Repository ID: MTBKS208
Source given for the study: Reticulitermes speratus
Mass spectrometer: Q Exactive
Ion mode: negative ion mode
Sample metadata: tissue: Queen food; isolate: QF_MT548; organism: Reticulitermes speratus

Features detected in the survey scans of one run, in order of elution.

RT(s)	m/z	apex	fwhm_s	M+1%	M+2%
1812	351.8698	4.5e4	8	-	-
1812	337.8642	4.4e4	11	-	-
1812	264.0315	3.8e4	11	-	-
1812	311.8535	3.7e4	14	-	-
1812	356.8324	3.7e4	13	-	-
1812	388.8778	3.6e4	7	-	-
1812	504.8056	3.5e4	11	-	-
1812	514.8003	3.4e4	7	-	-
1812	252.9173	3.0e4	9	-	-
1812	229.9379	2.6e4	9	-	-
1812	338.8603	2.5e4	7	-	-
1812	342.0093	2.4e4	7	-	-
1812	520.7794	2.4e4	11	-	-
1812	338.8773	2.2e4	13	-	-
1812	327.9572	2.1e4	9	-	-
1812	376.8935	1.9e4	19	-	-
1812	474.8360	1.8e4	21	-	-
1812	526.8481	1.7e4	10	-	-
1812	543.7679	1.7e4	17	-	-
1812	241.9472	1.6e4	9	-	-
1812	377.8469	1.3e4	34	-	-
1812	227.8951	1.1e4	13	-	-
1812	527.7946	1.1e4	14	-	-
1812	434.8224	1.1e4	10	-	-
1812	508.7825	1.1e4	11	-	-
1812	325.9081	1.1e4	14	-	-
1812	316.8951	1.0e4	6	-	-
1812	371.0068	8.6e3	17	-	-
1812	556.8181	8.3e3	9	-	-
1812	389.8756	8.1e3	79	-	-
1813	624.7541	1.9e4	12	-	-
1813	555.7456	1.7e4	12	-	-
1813	635.7137	1.5e4	12	-	-
1813	571.7758	1.2e4	38	-	-
1813	407.8641	9.4e3	42	-	-
1813	265.1493	8.9e3	22	-	-
1818	663.7452	2.4e4	12	-	-
1818	511.7173	1.4e4	12	-	-
1818	358.9237	1.3e4	22	-	-
1823	420.8436	9.5e4	8	-	-
1823	436.8180	8.2e4	8	-	-
1823	432.8230	7.2e4	8	-	-
1823	505.8055	7.1e4	12	-	-
1823	416.8493	6.2e4	8	-	-
1823	349.8701	5.9e4	8	-	-
1823	335.8637	4.7e4	8	-	-
1823	351.8702	4.2e4	13	-	-
1823	566.7766	4.1e4	21	-	-
1823	338.8607	3.9e4	8	-	-
1823	336.8607	3.8e4	8	-	-
1823	306.8609	3.7e4	8	-	-
1823	475.8143	2.8e4	8	-	-
1823	596.7611	2.4e4	16	-	-
1823	484.8373	2.3e4	11	-	-
1823	428.8282	2.2e4	15	-	-
1823	458.8605	1.5e4	28	-	-
1823	340.8574	1.1e4	8	-	-
1823	454.7918	1.0e4	10	-	-
1823	438.8169	9.9e3	50	-	-
1823	305.8623	8.5e3	15	-	-
1826	453.3020	4.5e4	8	27	-
1826	437.3278	3.9e4	10	-	-
1826	496.8295	1.9e4	413	-	-
1826	533.8125	1.7e4	193	-	-
1826	617.7731	1.0e4	11	-	-
1826	501.8645	1.0e4	11	-	-
1828	562.8178	2.5e4	356	-	-
1828	594.7660	1.2e4	87	-	-
1828	601.7991	1.1e4	112	-	-
1828	411.8702	9.5e3	13	-	-
1828	511.8210	8.5e3	48	-	-
1828	400.8384	8.4e3	64	-	-
1830	439.4184	1.1e4	9	-	-
1833	660.4661	2.7e4	14	44	-
1838	507.8014	6.0e4	10	-	-
1838	366.9076	4.6e4	7	-	-
1838	348.8616	4.5e4	8	-	-
1838	509.8020	3.6e4	9	-	-
1838	390.8731	3.0e4	7	-	-
1838	504.7840	2.7e4	7	-	-
1838	416.8491	2.3e4	8	-	-
1838	350.8602	2.3e4	13	-	-
1838	432.8229	2.2e4	9	-	-
1838	518.2401	2.2e4	7	-	-
1838	520.7801	1.2e4	20	-	-
1840	774.5349	4.7e4	8	45	-
1840	646.7801	1.5e4	52	-	-
1840	833.5241	1.1e4	20	-	-
1840	498.8261	8.2e3	106	-	-
1843	304.9167	9.7e3	64	-	-
1845	509.8024	2.7e4	8	-	-
1846	662.7544	1.2e4	37	-	-
1846	585.8253	8.9e3	22	-	-
1848	473.8378	1.5e4	65	-	-
1848	480.8550	1.3e4	224	-	-
1848	411.8834	1.3e4	28	-	-
1848	657.5020	9.9e3	10	-	-
1848	407.1898	9.0e3	26	-	-
1853	546.8436	2.2e4	140	-	-
1853	686.4814	2.1e4	9	-	-
1853	564.8170	1.3e4	81	-	-
1853	691.7785	9.3e3	19	-	-
1861	883.5406	2.1e4	7	58	-
1868	509.8011	7.3e4	15	-	-
1868	390.8727	5.7e4	7	-	-
1868	436.8176	3.8e4	7	-	-
1868	366.9075	3.4e4	7	-	-
1868	504.7833	3.4e4	7	-	-
1868	503.7859	3.2e4	8	-	-
1868	232.9321	3.0e4	7	-	-
1868	416.8489	2.8e4	7	-	-
1868	432.8229	2.7e4	9	-	-
1868	306.8605	1.8e4	7	-	-
1868	229.9379	1.4e4	9	-	-
1871	859.5398	7.8e4	11	51	14
1875	686.4817	3.4e4	12	50	-
1879	649.4425	1.8e4	16	50	70
1879	829.5180	1.6e4	14	38	-
1879	813.5440	1.3e4	12	-	-
1880	352.8557	9.3e4	6	-	-
1880	348.8614	3.6e4	6	-	-
1880	390.8731	2.7e4	6	-	-
1880	366.9079	2.3e4	6	-	-
1880	509.8024	2.1e4	10	-	-
1880	444.8153	2.0e4	414	-	-
1880	504.7838	1.8e4	6	-	-
1880	414.8635	1.4e4	77	-	-
1885	674.4820	1.7e4	10	41	-
1885	630.8058	1.4e4	210	-	-
1885	788.5512	1.1e4	11	-	-
1885	639.7642	8.3e3	68	-	-
1895	441.8188	8.4e3	15	-	-
1898	366.9076	9.6e4	8	-	-
1898	362.8776	9.2e4	11	-	-
1898	436.8179	8.7e4	6	-	-
1898	420.8437	8.2e4	6	-	-
1898	323.9987	4.9e4	6	-	-
1898	309.8581	4.8e4	6	-	-
1898	416.8489	4.2e4	11	-	-
1898	232.9320	4.0e4	10	-	-
1898	596.7606	4.0e4	8	-	-
1898	257.9204	3.9e4	6	-	-
1898	504.8057	3.5e4	6	-	-
1898	325.9081	1.9e4	6	-	-
1898	588.7673	1.9e4	6	-	-
1898	371.0070	1.8e4	6	-	-
1898	520.7795	1.8e4	11	-	-
1898	322.8882	1.6e4	13	-	-
1898	262.9130	1.6e4	12	-	-
1898	316.8954	1.5e4	13	-	-
1898	306.9105	1.5e4	10	-	-
1898	445.8333	1.4e4	10	-	-
1898	607.8158	1.4e4	6	-	-
1898	393.8957	1.2e4	6	-	-
1898	521.8164	1.1e4	20	-	-
1898	253.1456	1.0e4	6	-	-
1898	467.8223	9.8e3	13	-	-
1903	307.8575	7.6e4	7	-	-
1903	432.8232	4.7e4	13	-	-
1903	349.8696	4.4e4	7	-	-
1903	335.8636	3.7e4	11	-	-
1903	336.8606	3.2e4	7	-	-
1903	338.8605	3.0e4	7	-	-
1903	281.9514	2.5e4	11	-	-
1903	306.8606	2.4e4	11	-	-
1903	363.8783	2.3e4	7	-	-
1903	514.8004	2.1e4	7	-	-
1903	304.9100	1.6e4	12	-	-
1903	484.8371	1.6e4	17	-	-
1903	571.7754	1.5e4	7	-	-
1903	360.8833	9.6e3	15	-	-
1903	340.8838	9.2e3	7	-	-
1906	641.5074	6.0e4	13	39	-
1908	674.4822	1.2e4	9	-	-
1910	826.5664	2.8e4	11	56	-
1913	619.2678	2.1e4	9	-	-
1913	519.3315	2.0e4	11	-	-
1913	603.2937	1.6e4	8	-	-
1913	581.3006	1.0e4	8	-	-
1914	535.3055	5.4e4	9	26	-
1914	551.2796	3.2e4	11	29	-
1914	528.2787	1.6e4	11	-	-
1914	468.3351	1.2e4	11	-	-
1914	294.9838	9.1e3	30	-	-
1916	484.3079	1.2e4	11	-	-
1916	446.3516	9.5e3	9	-	-
1917	336.8607	2.1e4	9	-	-
1917	488.8120	2.0e4	8	-	-
1917	529.2855	1.2e4	11	-	-
1922	374.8978	9.2e3	41	-	-
1924	428.8411	3.9e4	766	-	-
1924	509.8025	2.8e4	7	-	-
1924	776.5511	2.2e4	11	-	-
1924	507.8017	2.1e4	9	-	-
1924	348.8610	1.9e4	7	-	-
1924	409.8704	1.7e4	9	-	-
1924	427.8439	1.2e4	9	-	-
1924	461.8089	1.1e4	54	-	-
1924	431.9991	9.3e3	30	-	-
1924	446.8122	9.2e3	9	-	-
